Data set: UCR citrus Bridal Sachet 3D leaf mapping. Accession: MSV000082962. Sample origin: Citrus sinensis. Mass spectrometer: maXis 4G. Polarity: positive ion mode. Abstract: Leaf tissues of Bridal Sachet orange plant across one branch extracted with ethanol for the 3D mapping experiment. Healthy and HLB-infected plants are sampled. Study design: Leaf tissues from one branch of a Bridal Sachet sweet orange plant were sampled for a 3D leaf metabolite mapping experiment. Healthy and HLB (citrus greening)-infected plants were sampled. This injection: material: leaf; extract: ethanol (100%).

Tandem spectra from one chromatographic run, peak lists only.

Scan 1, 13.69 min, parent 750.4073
strong (>30%): 709.3843 710.3860 711.3795
medium (5-30%): 693.3486 694.3509 695.3594 712.3838
weak (<5%): 219.0941

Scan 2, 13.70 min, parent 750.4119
strong (>30%): 709.3849 710.3888 711.3845
medium (5-30%): 387.2151 487.1872 693.3552 694.3474 695.3468 696.3586 712.3918
weak (<5%): 271.0790 295.8931 447.1500 471.1633

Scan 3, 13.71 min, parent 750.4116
strong (>30%): 709.3826 710.3892 711.3820
medium (5-30%): 331.1516 471.1478 487.1911 693.3483 695.3470 712.3845
weak (<5%): 695.4174

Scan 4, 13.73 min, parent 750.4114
strong (>30%): 709.3807 710.3881 711.3895
medium (5-30%): 487.1827 680.3327 693.3614 694.3575 712.3673
weak (<5%): 173.9836 331.1513 505.1892 637.3152 653.3278 695.3345 711.3080 713.3705

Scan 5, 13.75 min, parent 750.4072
strong (>30%): 709.3863 710.3813 711.3817
medium (5-30%): 148.0477 253.0836 333.0693 471.1499 555.2099 693.3580 712.3901
weak (<5%): 194.0949 215.9616 275.8827 447.1375 465.9771 487.2009 493.9822

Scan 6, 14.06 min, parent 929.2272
strong (>30%): 929.2231
medium (5-30%): 285.0115 301.0527 355.0677 356.0695 371.0976 372.1040 373.1004 445.1297
weak (<5%): 223.0665 225.0455 239.0932 300.0631 357.0715 371.1444 429.0865 446.1201 447.1210

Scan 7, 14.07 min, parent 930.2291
strong (>30%): 930.2284
medium (5-30%): 371.1097 372.0948 373.1010 446.1212 447.1188
weak (<5%): 93.0285 170.0411 225.0417 299.0632 342.7646 357.0738 429.0846 430.0863 446.1498 648.8235 669.1398 928.2580

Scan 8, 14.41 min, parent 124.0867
strong (>30%): 124.0871
medium (5-30%): 83.0609

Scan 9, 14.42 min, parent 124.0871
strong (>30%): 124.0865
medium (5-30%): 123.0893 123.9643 124.0365
weak (<5%): 123.0698 124.0175

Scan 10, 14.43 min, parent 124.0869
strong (>30%): 124.0866
weak (<5%): 84.0459

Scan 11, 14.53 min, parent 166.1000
strong (>30%): 124.0895 125.0793 166.1009
medium (5-30%): 81.0420 107.0609 123.0565 127.0811

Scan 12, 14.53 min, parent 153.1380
strong (>30%): 153.1393
medium (5-30%): 152.0797 152.1205 153.1014
